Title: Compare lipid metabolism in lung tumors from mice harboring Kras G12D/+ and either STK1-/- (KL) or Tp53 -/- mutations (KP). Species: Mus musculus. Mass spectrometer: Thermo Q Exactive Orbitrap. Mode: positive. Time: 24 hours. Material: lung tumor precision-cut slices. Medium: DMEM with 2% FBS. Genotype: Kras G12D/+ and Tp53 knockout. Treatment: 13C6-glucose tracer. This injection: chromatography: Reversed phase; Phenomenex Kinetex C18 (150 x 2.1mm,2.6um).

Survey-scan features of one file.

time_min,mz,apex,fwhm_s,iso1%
14.77,816.708,2.7e7,13,-
14.78,898.779,1.1e8,29,-
14.78,904.814,1.4e7,24,-
14.79,902.728,1.6e7,21,33
14.82,896.770,4.7e8,20,63
14.82,903.811,2.6e7,25,-
14.82,901.725,2.5e7,21,-
14.84,840.729,1.9e7,6,52
14.84,846.751,1.5e7,7,53
14.86,895.750,1.9e7,19,-
14.90,900.801,5.4e7,21,66
14.90,950.817,8.4e6,30,65
14.91,866.724,1.6e7,20,61
14.91,869.734,2.1e7,19,59
14.96,795.718,7.5e7,11,50
14.96,792.708,3.7e7,12,53
14.96,803.745,7.3e6,10,53
14.99,797.724,1.5e7,11,38
15.02,843.731,8.1e7,11,53
15.03,969.765,2.2e7,13,65
15.03,966.755,1.2e7,16,69
15.08,653.654,1.1e7,7,-
15.11,650.645,2.4e8,7,47
15.11,632.634,2.1e8,7,46
15.11,672.626,1.6e7,7,45
15.11,654.657,1.2e7,7,41
15.11,636.647,1.0e7,6,38
15.14,556.530,8.8e6,7,39
15.16,868.740,9.5e6,17,-
15.18,676.660,8.4e7,7,49
15.18,658.649,5.7e7,7,49
15.21,830.663,8.8e6,7,49
15.25,919.749,4.5e7,11,62
15.25,877.805,4.5e7,19,-
15.25,880.815,4.3e7,19,-
15.25,916.739,2.4e7,11,63
15.25,885.801,1.1e7,19,53
15.25,883.794,1.4e7,20,-
15.29,879.811,7.3e7,20,-
15.29,876.802,7.2e7,19,-
15.29,882.791,2.3e7,20,-
15.30,881.818,2.0e7,19,34
15.30,869.734,1.8e7,12,57
15.30,866.724,1.1e7,12,58
15.32,943.758,1.6e7,13,41
15.32,607.566,8.7e6,6,38
15.34,945.764,4.7e7,12,61
15.35,942.754,2.3e7,12,-
15.37,785.739,2.5e7,10,54
15.39,845.734,3.6e7,23,52
15.39,904.833,1.2e7,39,-
15.42,842.723,3.3e7,19,-
15.43,948.801,1.9e7,24,69
15.44,692.634,8.9e6,18,54
15.48,652.660,7.3e7,6,45
15.48,972.801,3.4e7,21,70
15.56,872.770,5.2e8,19,62
15.56,877.725,2.7e7,19,55
15.59,922.786,1.4e8,25,68
15.59,927.741,9.4e6,24,-
15.59,996.802,8.8e6,16,-
15.63,664.660,1.7e7,7,45
15.63,646.649,1.4e7,7,44
15.64,822.737,2.9e7,23,36
15.66,930.830,8.4e6,27,-
15.68,821.733,5.8e7,24,-
15.68,818.723,3.6e7,24,58
15.68,1019.780,1.1e7,12,67
15.69,1016.770,1.1e7,12,73
15.73,895.749,8.0e7,24,57
15.73,892.739,5.4e7,28,63
15.73,929.828,1.5e7,27,-
15.73,928.831,1.3e7,27,-
15.79,845.734,2.8e7,13,59
15.83,842.724,2.2e7,14,-
15.83,854.759,1.3e7,17,60
15.92,848.770,5.9e8,17,59
15.92,942.754,4.8e7,21,68
15.92,853.725,2.4e7,17,57
15.92,927.820,1.7e7,31,-
15.92,947.770,1.3e7,19,23
15.92,575.503,6.9e6,16,39
15.95,945.764,6.3e7,17,62
15.95,926.817,2.4e7,31,-
15.95,886.822,9.2e6,23,-
16.01,876.704,7.7e6,13,57
16.02,871.749,1.3e8,14,56
16.07,868.739,8.8e7,17,61
16.07,928.775,1.5e7,15,66
16.07,906.830,1.3e7,43,-
16.07,836.807,8.9e6,31,-
16.11,907.834,6.9e6,43,-
16.22,678.676,7.5e7,7,47
16.22,992.770,7.2e7,14,-
16.22,660.665,5.6e7,8,46
16.24,995.780,1.6e8,12,68
16.24,920.761,2.3e7,27,-
16.25,993.774,5.2e7,13,44
16.25,1000.735,1.2e7,12,65
16.29,898.786,2.8e8,23,63
16.29,918.754,9.6e7,29,66
16.29,847.749,8.7e7,18,54
16.29,844.739,6.7e7,27,62
16.29,948.801,6.3e7,21,67
16.30,910.822,1.4e7,27,68
16.31,945.764,4.3e7,13,60
16.31,942.754,2.1e7,13,67
16.31,904.744,8.4e6,24,36
16.34,849.755,1.5e7,16,-
16.35,908.806,8.7e6,28,-
16.36,859.794,8.2e6,23,-
16.39,972.803,4.3e7,12,71
16.39,902.817,4.2e7,42,64
16.39,905.827,2.4e7,44,-
16.39,858.791,1.4e7,23,-
16.39,903.741,1.4e7,24,-
16.40,585.565,7.8e6,7,-
16.42,771.718,2.6e7,12,49
16.42,584.561,2.0e7,7,-
16.43,768.708,1.2e7,12,62
16.43,926.720,7.3e6,25,59
16.45,921.764,1.1e8,26,61
16.53,954.791,1.0e7,17,61
16.62,973.726,8.1e6,25,66
16.62,880.718,3.4e7,13,63
16.62,863.692,1.3e7,10,61
16.69,880.775,8.3e6,18,-
16.69,924.802,5.4e7,47,-
16.69,926.808,1.3e7,49,-
16.72,879.741,9.9e6,21,-
16.72,877.796,9.0e6,21,-
16.75,874.786,2.2e8,20,61
16.75,968.770,1.0e8,25,73
16.75,925.805,3.5e7,48,-
16.75,902.720,8.4e6,24,53
16.76,897.765,1.6e8,24,54
16.76,894.755,1.1e8,26,62
16.76,973.786,4.6e7,18,22
16.76,977.738,9.6e6,20,-
16.79,971.780,2.1e8,20,66
16.80,976.735,1.6e7,20,-
16.81,836.771,7.1e6,20,-
16.83,921.765,1.0e8,15,60
16.84,919.758,4.8e7,15,37
16.90,904.775,1.1e7,25,68
16.91,718.650,1.4e7,19,54
16.99,798.737,3.3e7,28,-
16.99,974.817,1.5e7,22,73
17.00,688.603,8.3e6,13,55
17.03,797.734,6.0e7,27,-
17.03,799.740,1.2e7,28,48
17.06,868.740,6.5e7,16,61
17.08,871.752,1.3e8,16,-
17.10,870.754,7.5e7,28,-
17.10,872.754,6.3e7,15,-
17.10,881.782,9.4e6,16,58
17.10,877.769,8.1e6,15,75
17.11,873.764,8.5e7,26,45
17.11,953.737,1.4e7,16,35
17.11,879.775,9.7e6,15,-
17.14,949.785,7.9e7,15,21
17.16,952.735,2.5e7,17,-
17.19,947.780,4.0e8,17,66
17.19,944.771,1.9e8,27,68
17.19,949.726,1.1e7,28,-
17.22,950.729,7.1e6,29,-
17.26,909.765,9.7e6,17,55
17.27,794.724,4.4e7,28,53
17.30,906.755,7.3e6,18,65
17.32,902.817,8.5e6,23,69
17.34,997.796,1.9e7,13,65
17.34,994.786,8.7e6,28,-
17.35,949.805,3.1e7,13,40
17.37,948.799,3.1e7,8,-
17.39,884.807,8.6e6,26,62
17.39,898.786,7.2e6,18,-
17.48,874.786,3.6e7,21,64
17.51,928.735,1.8e7,15,57
17.51,876.793,7.4e6,20,20
17.53,923.780,2.8e8,15,61
17.53,920.771,1.7e8,15,68
17.53,925.726,1.1e7,16,62
17.54,930.790,2.0e7,18,66
17.58,901.805,1.3e7,22,-
17.59,882.755,8.7e6,15,63
17.60,885.765,1.2e7,15,52
17.64,668.634,8.9e6,19,-
17.65,968.770,5.7e7,12,69
17.65,900.802,2.1e7,20,-
17.65,899.770,1.0e7,15,22
17.65,847.749,1.3e8,12,56
17.65,844.739,9.3e7,13,59
17.65,971.780,5.7e7,12,63
17.65,823.749,2.6e7,15,53
17.65,820.739,2.3e7,14,53
17.65,925.804,1.3e7,10,-
17.71,924.802,8.8e6,6,-
17.72,852.704,8.4e6,14,-
17.98,790.561,7.4e6,16,48
